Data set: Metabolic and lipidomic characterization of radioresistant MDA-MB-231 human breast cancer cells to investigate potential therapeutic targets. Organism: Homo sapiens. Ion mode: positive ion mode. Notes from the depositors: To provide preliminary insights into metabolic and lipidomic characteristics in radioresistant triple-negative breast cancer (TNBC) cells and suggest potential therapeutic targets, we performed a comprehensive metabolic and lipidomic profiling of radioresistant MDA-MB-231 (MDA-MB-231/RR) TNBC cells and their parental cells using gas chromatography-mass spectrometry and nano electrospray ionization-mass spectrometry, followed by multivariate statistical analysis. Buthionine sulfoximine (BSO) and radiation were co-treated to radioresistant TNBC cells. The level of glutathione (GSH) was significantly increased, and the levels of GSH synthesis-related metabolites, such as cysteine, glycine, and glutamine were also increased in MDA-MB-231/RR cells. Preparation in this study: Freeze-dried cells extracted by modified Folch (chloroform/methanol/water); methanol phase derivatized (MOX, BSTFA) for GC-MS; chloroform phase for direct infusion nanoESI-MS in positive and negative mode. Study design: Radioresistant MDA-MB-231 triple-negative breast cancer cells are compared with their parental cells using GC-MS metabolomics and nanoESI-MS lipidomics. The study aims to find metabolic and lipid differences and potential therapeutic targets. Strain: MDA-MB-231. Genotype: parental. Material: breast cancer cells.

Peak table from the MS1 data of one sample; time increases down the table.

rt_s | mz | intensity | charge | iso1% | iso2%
43 | 1089.1 | 1.5e4 | - | - | -
43 | 626.0 | 2.3e4 | - | - | -
43 | 793.4 | 1.6e4 | - | - | -
43 | 1042.4 | 1.5e4 | - | - | -
43 | 1071.6 | 1.5e4 | - | - | -
43 | 785.5 | 2.7e4 | - | - | -
43 | 758.0 | 1.8e4 | - | - | -
43 | 822.1 | 1.7e4 | - | - | -
43 | 944.0 | 1.6e4 | 1 | 87 | -
43 | 627.4 | 2.0e4 | - | - | -
43 | 796.6 | 1.9e4 | - | - | -
43 | 616.4 | 1.9e4 | - | - | -
43 | 791.0 | 1.5e4 | - | - | -
43 | 1032.7 | 1.5e4 | - | - | -
43 | 837.2 | 1.5e4 | 1 | 82 | -
43 | 768.4 | 2.6e4 | - | - | -
43 | 706.4 | 2.5e4 | - | - | -
43 | 617.2 | 1.6e4 | - | - | -
44 | 598.5 | 2.3e4 | - | - | -
44 | 799.3 | 2.3e4 | - | - | -
44 | 746.7 | 2.2e4 | - | - | -
44 | 613.2 | 2.1e4 | - | - | -
44 | 822.7 | 2.0e4 | - | - | -
44 | 576.8 | 2.0e4 | - | - | -
44 | 807.5 | 1.6e4 | - | - | -
44 | 1101.2 | 2.3e4 | - | - | -
44 | 599.1 | 1.6e4 | - | - | -
44 | 1087.2 | 1.5e4 | - | - | -
44 | 533.1 | 1.7e4 | - | - | -
44 | 580.5 | 1.6e4 | - | - | -
44 | 719.4 | 1.9e4 | - | - | -
44 | 735.4 | 1.9e4 | - | - | -
44 | 905.3 | 1.8e4 | - | - | -
44 | 744.5 | 1.6e4 | 1 | 69 | -
44 | 782.3 | 2.3e4 | - | - | -
44 | 895.7 | 2.0e4 | - | - | -
44 | 537.1 | 1.8e4 | - | - | -
44 | 1057.0 | 1.6e4 | - | - | -
44 | 481.5 | 1.5e4 | - | - | -
44 | 832.7 | 2.3e4 | - | - | -
44 | 641.0 | 2.2e4 | - | - | -
44 | 585.3 | 2.1e4 | - | - | -
44 | 1019.2 | 1.5e4 | - | - | -
44 | 831.0 | 2.4e4 | - | - | -
44 | 773.3 | 1.8e4 | - | - | -
45 | 1036.8 | 2.5e4 | - | - | -
45 | 1036.0 | 2.3e4 | - | - | -
45 | 774.3 | 2.0e4 | - | - | -
45 | 1043.4 | 2.0e4 | 1 | 86 | -
45 | 1168.4 | 1.7e4 | - | - | -
45 | 778.5 | 1.6e4 | - | - | -
45 | 730.5 | 1.6e4 | - | - | -
45 | 1041.5 | 1.5e4 | - | - | -
45 | 795.9 | 1.5e4 | - | - | -
45 | 536.8 | 1.5e4 | - | - | -
45 | 827.0 | 1.5e4 | - | - | -
45 | 580.9 | 1.5e4 | - | - | -
45 | 814.0 | 1.5e4 | - | - | -
45 | 768.5 | 2.7e4 | - | - | -
45 | 985.3 | 2.5e4 | 1 | 80 | -
45 | 814.8 | 2.5e4 | - | - | -
45 | 612.9 | 2.5e4 | - | - | -
45 | 706.5 | 2.2e4 | - | - | -
45 | 623.1 | 2.1e4 | - | - | -
45 | 614.8 | 2.1e4 | - | - | -
45 | 896.8 | 2.1e4 | - | - | -
45 | 606.9 | 2.0e4 | - | - | -
45 | 687.8 | 1.9e4 | - | - | -
45 | 777.2 | 1.8e4 | - | - | -
45 | 598.8 | 1.8e4 | - | - | -
45 | 704.4 | 1.8e4 | - | - | -
45 | 798.0 | 1.8e4 | - | - | -
45 | 734.7 | 2.7e4 | - | - | -
45 | 815.4 | 2.3e4 | - | - | -
45 | 805.5 | 2.2e4 | - | - | -
45 | 895.5 | 2.2e4 | - | - | -
45 | 1086.4 | 2.2e4 | 1 | 53 | -
45 | 583.0 | 2.1e4 | - | - | -
45 | 814.6 | 2.1e4 | - | - | -
45 | 703.1 | 2.0e4 | - | - | -
45 | 1169.1 | 2.0e4 | - | - | -
45 | 1014.6 | 1.8e4 | - | - | -
45 | 791.5 | 1.8e4 | - | - | -
45 | 703.3 | 1.7e4 | - | - | -
45 | 686.8 | 1.7e4 | - | - | -
45 | 830.7 | 1.7e4 | - | - | -
45 | 1043.0 | 1.7e4 | - | - | -
45 | 1072.0 | 1.6e4 | - | - | -
45 | 639.3 | 1.6e4 | - | - | -
45 | 640.2 | 1.5e4 | - | - | -
45 | 1038.9 | 2.7e4 | - | - | -
45 | 985.1 | 2.3e4 | 1 | 91 | -
45 | 812.3 | 2.0e4 | - | - | -
45 | 642.9 | 2.0e4 | - | - | -
45 | 836.6 | 1.9e4 | - | - | -
45 | 822.6 | 1.9e4 | - | - | -
45 | 823.4 | 1.9e4 | - | - | -
45 | 616.8 | 1.9e4 | - | - | -
45 | 485.1 | 1.9e4 | - | - | -
45 | 631.0 | 1.9e4 | - | - | -
45 | 627.9 | 1.8e4 | - | - | -
45 | 632.9 | 1.7e4 | - | - | -
45 | 628.8 | 1.6e4 | - | - | -
45 | 1033.9 | 1.6e4 | - | - | -
45 | 1046.4 | 1.6e4 | - | - | -
45 | 586.1 | 1.5e4 | - | - | -
45 | 642.0 | 1.5e4 | - | - | -
45 | 719.7 | 1.5e4 | - | - | -
45 | 592.4 | 2.8e4 | - | - | -
45 | 1008.8 | 2.7e4 | - | - | -
45 | 626.9 | 2.7e4 | - | - | -
45 | 747.5 | 2.2e4 | - | - | -
45 | 775.2 | 2.2e4 | - | - | -
45 | 794.5 | 2.0e4 | - | - | -
45 | 834.6 | 2.0e4 | - | - | -
45 | 704.8 | 1.7e4 | - | - | -
45 | 1058.1 | 1.5e4 | 1 | 95 | -
45 | 600.8 | 1.5e4 | - | - | -
45 | 824.7 | 2.7e4 | - | - | -
45 | 774.6 | 2.4e4 | - | - | -
45 | 792.4 | 2.4e4 | - | - | -
45 | 796.2 | 2.3e4 | - | - | -
45 | 810.8 | 2.2e4 | - | - | -
45 | 1037.5 | 2.1e4 | 1 | 92 | -
45 | 564.2 | 1.9e4 | - | - | -
45 | 825.0 | 1.9e4 | - | - | -
45 | 623.0 | 1.9e4 | - | - | -
45 | 735.6 | 1.8e4 | - | - | -
45 | 842.8 | 1.8e4 | - | - | -
45 | 686.2 | 1.7e4 | - | - | -
45 | 1035.4 | 1.7e4 | - | - | -
45 | 780.5 | 1.6e4 | - | - | -
45 | 1031.4 | 1.6e4 | - | - | -
45 | 1007.4 | 1.5e4 | - | - | -
45 | 848.1 | 1.5e4 | - | - | -
45 | 611.8 | 2.9e4 | - | - | -
45 | 585.1 | 2.6e4 | - | - | -
45 | 576.6 | 2.4e4 | - | - | -
45 | 606.6 | 2.4e4 | - | - | -
45 | 772.5 | 2.3e4 | - | - | -
45 | 831.9 | 2.2e4 | - | - | -
45 | 795.8 | 2.0e4 | - | - | -
45 | 624.2 | 2.0e4 | - | - | -
45 | 1037.2 | 1.9e4 | - | - | -
45 | 626.1 | 1.9e4 | - | - | -
45 | 626.3 | 1.8e4 | - | - | -
45 | 744.3 | 1.7e4 | - | - | -
45 | 707.4 | 1.7e4 | - | - | -
45 | 623.4 | 1.7e4 | - | - | -
45 | 657.9 | 1.6e4 | - | - | -
45 | 828.4 | 1.6e4 | - | - | -
45 | 766.4 | 1.5e4 | - | - | -
45 | 614.2 | 1.5e4 | - | - | -
45 | 816.4 | 2.7e4 | - | - | -
45 | 580.1 | 2.2e4 | - | - | -
45 | 576.1 | 2.2e4 | - | - | -
45 | 836.2 | 2.1e4 | - | - | -
45 | 613.1 | 2.0e4 | - | - | -
45 | 834.4 | 1.9e4 | - | - | -
45 | 685.0 | 1.9e4 | - | - | -
45 | 607.7 | 1.8e4 | - | - | -
45 | 770.2 | 1.7e4 | - | - | -
45 | 639.4 | 1.7e4 | - | - | -
45 | 1039.4 | 1.6e4 | - | - | -
45 | 687.3 | 1.5e4 | - | - | -
46 | 810.5 | 3.1e4 | - | - | -
46 | 833.0 | 2.6e4 | - | - | -
46 | 1035.0 | 2.5e4 | - | - | -
46 | 808.5 | 2.4e4 | - | - | -
46 | 823.7 | 2.0e4 | - | - | -
46 | 1169.4 | 1.9e4 | - | - | -
46 | 813.7 | 1.6e4 | - | - | -
46 | 1027.6 | 1.5e4 | - | - | -
46 | 576.9 | 2.8e4 | - | - | -
46 | 821.4 | 2.5e4 | - | - | -
46 | 625.2 | 2.4e4 | - | - | -
46 | 1041.8 | 2.2e4 | - | - | -
46 | 1070.9 | 2.1e4 | 1 | 91 | -
46 | 531.8 | 2.0e4 | - | - | -
46 | 522.6 | 1.9e4 | - | - | -
46 | 827.9 | 1.8e4 | - | - | -
46 | 675.9 | 1.6e4 | - | - | -
46 | 692.4 | 1.6e4 | - | - | -
46 | 1043.8 | 1.5e4 | 1 | 97 | -
46 | 1015.4 | 1.5e4 | - | - | -
46 | 762.5 | 2.9e4 | - | - | -
46 | 703.6 | 2.5e4 | - | - | -
46 | 810.3 | 2.4e4 | 1 | 79 | -
46 | 812.6 | 2.2e4 | 1 | 50 | -
46 | 747.3 | 1.6e4 | - | - | -
46 | 780.5 | 1.6e4 | - | - | -
46 | 532.2 | 3.1e4 | 1 | 39 | -
46 | 579.1 | 2.5e4 | - | - | -
46 | 783.7 | 2.2e4 | - | - | -
46 | 1169.5 | 2.0e4 | 1 | 95 | -
46 | 813.5 | 2.0e4 | - | - | -
46 | 1032.4 | 2.0e4 | 1 | 96 | -
46 | 783.8 | 1.9e4 | - | - | -
46 | 643.2 | 1.8e4 | - | - | -
46 | 628.9 | 1.6e4 | - | - | -
46 | 580.8 | 1.5e4 | - | - | -
46 | 1059.6 | 1.5e4 | - | - | -
46 | 1084.9 | 1.5e4 | - | - | -
46 | 809.4 | 2.7e4 | - | - | -
46 | 790.4 | 2.5e4 | - | - | -
46 | 1038.6 | 2.2e4 | 1 | 73 | -
46 | 834.6 | 1.9e4 | - | - | -
46 | 824.2 | 1.9e4 | - | - | -
46 | 986.2 | 1.9e4 | 1 | 78 | -
46 | 827.3 | 1.7e4 | - | - | -
46 | 677.1 | 1.7e4 | - | - | -
46 | 811.2 | 1.6e4 | - | - | -
46 | 813.0 | 1.6e4 | 1 | 70 | -
46 | 628.4 | 1.6e4 | - | - | -
46 | 817.7 | 2.9e4 | - | - | -
46 | 1036.3 | 2.5e4 | 1 | 75 | -
46 | 833.2 | 2.4e4 | 1 | 76 | -
46 | 843.2 | 1.9e4 | - | - | -
46 | 1055.5 | 1.8e4 | - | - | -
46 | 630.7 | 1.8e4 | - | - | -
46 | 1040.5 | 1.8e4 | - | - | -
46 | 730.4 | 1.7e4 | - | - | -
46 | 1072.4 | 2.5e4 | - | - | -
46 | 790.3 | 2.2e4 | 1 | 74 | -
46 | 504.5 | 1.9e4 | - | - | -
46 | 705.5 | 1.8e4 | - | - | -
46 | 773.6 | 1.8e4 | - | - | -
46 | 792.1 | 1.7e4 | - | - | -
46 | 752.4 | 1.7e4 | - | - | -
46 | 770.5 | 1.6e4 | - | - | -
46 | 836.1 | 1.5e4 | - | - | -
46 | 785.4 | 3.0e4 | - | - | -
46 | 824.1 | 2.3e4 | 1 | 82 | -
46 | 1036.3 | 2.2e4 | 1 | 86 | -
46 | 796.7 | 2.2e4 | - | - | -
46 | 825.6 | 2.1e4 | - | - | -
46 | 823.4 | 2.1e4 | - | - | -
46 | 624.8 | 2.1e4 | - | - | -
46 | 718.8 | 2.0e4 | - | - | -
46 | 794.3 | 1.9e4 | - | - | -
46 | 894.8 | 1.8e4 | - | - | -
46 | 754.5 | 1.8e4 | - | - | -
46 | 810.0 | 1.8e4 | - | - | -
46 | 719.6 | 1.7e4 | - | - | -
46 | 730.5 | 1.7e4 | - | - | -
46 | 836.5 | 1.7e4 | - | - | -
46 | 1070.0 | 1.6e4 | - | - | -
47 | 798.1 | 2.4e4 | - | - | -
47 | 596.0 | 2.3e4 | - | - | -
47 | 706.5 | 2.2e4 | 1 | 65 | -
47 | 806.4 | 2.0e4 | 1 | 74 | -
47 | 798.7 | 1.9e4 | - | - | -
47 | 797.4 | 1.9e4 | - | - | -
47 | 984.9 | 1.9e4 | - | - | -
47 | 625.6 | 1.8e4 | - | - | -
47 | 811.5 | 1.8e4 | - | - | -
47 | 596.6 | 1.8e4 | - | - | -
47 | 1042.9 | 1.8e4 | - | - | -
47 | 586.1 | 1.7e4 | - | - | -
47 | 520.5 | 1.7e4 | - | - | -
47 | 690.5 | 1.7e4 | - | - | -
47 | 1032.0 | 1.6e4 | - | - | -
47 | 508.6 | 2.6e4 | - | - | -
47 | 625.1 | 2.4e4 | - | - | -
47 | 808.4 | 2.3e4 | - | - | -
47 | 1035.7 | 2.3e4 | - | - | -
47 | 775.9 | 1.9e4 | - | - | -
47 | 657.2 | 1.9e4 | - | - | -
47 | 747.9 | 1.7e4 | - | - | -
47 | 795.5 | 1.6e4 | - | - | -
47 | 630.9 | 1.5e4 | - | - | -
47 | 1029.0 | 1.5e4 | - | - | -
47 | 1035.5 | 2.1e4 | - | - | -
47 | 677.1 | 1.8e4 | - | - | -
47 | 680.0 | 1.8e4 | - | - | -
47 | 756.6 | 1.7e4 | - | - | -
47 | 617.3 | 1.6e4 | - | - | -
47 | 832.2 | 2.1e4 | - | - | -
47 | 642.0 | 1.9e4 | - | - | -
47 | 943.7 | 1.9e4 | - | - | -
47 | 773.2 | 1.8e4 | - | - | -
47 | 797.1 | 1.7e4 | - | - | -
47 | 844.1 | 1.5e4 | - | - | -
47 | 894.4 | 1.5e4 | - | - | -
47 | 592.5 | 2.8e4 | - | - | -
47 | 777.3 | 1.6e4 | - | - | -
47 | 625.7 | 1.6e4 | - | - | -
47 | 721.2 | 2.2e4 | 1 | 53 | -
47 | 776.0 | 1.9e4 | - | - | -
47 | 585.4 | 1.8e4 | - | - | -
47 | 692.7 | 1.7e4 | - | - | -
47 | 744.5 | 1.7e4 | - | - | -
47 | 784.2 | 2.3e4 | - | - | -
47 | 639.7 | 1.9e4 | - | - | -
47 | 748.7 | 1.7e4 | - | - | -
47 | 590.9 | 1.6e4 | - | - | -
47 | 825.0 | 1.9e4 | - | - | -
47 | 1007.6 | 1.6e4 | - | - | -
48 | 746.7 | 3.0e4 | - | - | -
48 | 774.7 | 2.5e4 | - | - | -
48 | 684.1 | 1.9e4 | - | - | -
48 | 600.1 | 1.6e4 | - | - | -
48 | 817.8 | 3.1e4 | - | - | -
48 | 1036.9 | 2.1e4 | - | - | -
48 | 623.2 | 1.7e4 | - | - | -
48 | 1071.7 | 1.7e4 | - | - | -
48 | 610.3 | 2.6e4 | - | - | -
48 | 1088.6 | 2.5e4 | - | - | -
48 | 812.5 | 2.1e4 | - | - | -
48 | 794.6 | 2.0e4 | - | - | -
48 | 576.5 | 2.0e4 | - | - | -
48 | 897.0 | 1.7e4 | - | - | -
48 | 1044.1 | 1.7e4 | 1 | 66 | -
48 | 944.5 | 1.6e4 | - | - | -
48 | 756.5 | 1.6e4 | - | - | -
48 | 705.3 | 1.5e4 | - | - | -
48 | 687.4 | 2.2e4 | - | - | -
48 | 1034.5 | 2.0e4 | - | - | -
48 | 626.1 | 1.8e4 | - | - | -
48 | 796.8 | 1.7e4 | - | - | -
48 | 754.7 | 1.5e4 | - | - | -
48 | 758.1 | 2.5e4 | - | - | -
48 | 1070.9 | 2.1e4 | - | - | -
48 | 584.7 | 1.8e4 | - | - | -
48 | 842.9 | 1.7e4 | - | - | -
48 | 600.9 | 1.7e4 | - | - | -
48 | 805.9 | 1.6e4 | - | - | -
48 | 1040.5 | 1.6e4 | - | - | -
48 | 1019.3 | 1.5e4 | - | - | -
48 | 1014.3 | 2.6e4 | - | - | -
48 | 815.2 | 2.6e4 | - | - | -
48 | 799.0 | 2.4e4 | - | - | -
48 | 1056.1 | 2.2e4 | - | - | -
48 | 784.4 | 2.2e4 | - | - | -
48 | 895.3 | 2.2e4 | - | - | -
48 | 537.2 | 2.0e4 | - | - | -
48 | 823.1 | 2.0e4 | - | - | -
48 | 1013.9 | 2.0e4 | - | - | -
48 | 835.5 | 1.8e4 | - | - | -
48 | 564.2 | 1.8e4 | - | - | -
48 | 763.3 | 1.5e4 | 1 | 67 | -
48 | 1032.6 | 1.5e4 | - | - | -
48 | 1043.3 | 1.5e4 | - | - | -
48 | 768.6 | 2.8e4 | - | - | -
48 | 1034.8 | 2.2e4 | - | - | -
48 | 633.3 | 2.2e4 | - | - | -
48 | 718.6 | 2.1e4 | - | - | -
48 | 832.5 | 2.0e4 | - | - | -
48 | 612.9 | 1.9e4 | - | - | -
48 | 1033.4 | 1.8e4 | - | - | -
48 | 1169.7 | 1.7e4 | - | - | -
48 | 624.1 | 1.6e4 | - | - | -
48 | 641.6 | 1.6e4 | - | - | -
48 | 632.8 | 1.5e4 | - | - | -
48 | 783.8 | 2.1e4 | - | - | -
48 | 734.8 | 2.0e4 | - | - | -
48 | 824.4 | 1.9e4 | - | - | -
48 | 1037.1 | 1.7e4 | 1 | 101 | -
49 | 615.0 | 2.0e4 | - | - | -
49 | 747.5 | 1.8e4 | - | - | -
49 | 1070.1 | 1.7e4 | - | - | -
49 | 943.9 | 1.7e4 | - | - | -
49 | 685.1 | 1.6e4 | - | - | -
49 | 808.3 | 1.5e4 | - | - | -
49 | 820.4 | 2.7e4 | - | - | -
49 | 721.5 | 2.6e4 | - | - | -
49 | 1039.8 | 1.7e4 | - | - | -
49 | 1044.7 | 1.6e4 | - | - | -
49 | 1072.5 | 1.5e4 | - | - | -
49 | 704.6 | 2.3e4 | - | - | -
49 | 748.5 | 2.0e4 | - | - | -
49 | 822.6 | 2.0e4 | - | - | -
49 | 984.5 | 1.7e4 | - | - | -
49 | 639.4 | 1.6e4 | - | - | -
49 | 826.6 | 1.6e4 | - | - | -
49 | 677.3 | 1.5e4 | - | - | -
49 | 639.8 | 1.5e4 | - | - | -
49 | 576.6 | 2.7e4 | - | - | -
49 | 585.1 | 2.1e4 | - | - | -
49 | 596.2 | 1.9e4 | - | - | -
49 | 719.9 | 1.9e4 | - | - | -
49 | 830.3 | 1.7e4 | - | - | -
49 | 792.0 | 1.6e4 | - | - | -
49 | 591.6 | 1.6e4 | - | - | -
49 | 1042.1 | 1.6e4 | - | - | -
49 | 690.3 | 1.6e4 | - | - | -
49 | 597.8 | 1.5e4 | - | - | -
49 | 593.0 | 2.9e4 | - | - | -
49 | 806.5 | 2.4e4 | - | - | -
49 | 590.9 | 2.1e4 | - | - | -
49 | 735.5 | 1.9e4 | - | - | -
49 | 642.2 | 1.9e4 | - | - | -
49 | 592.1 | 1.7e4 | - | - | -
49 | 836.3 | 1.6e4 | - | - | -
49 | 685.9 | 1.5e4 | - | - | -
49 | 808.6 | 3.1e4 | - | - | -
49 | 627.0 | 2.4e4 | - | - | -
49 | 985.2 | 2.2e4 | - | - | -
49 | 522.7 | 1.9e4 | - | - | -
49 | 772.6 | 1.8e4 | - | - | -
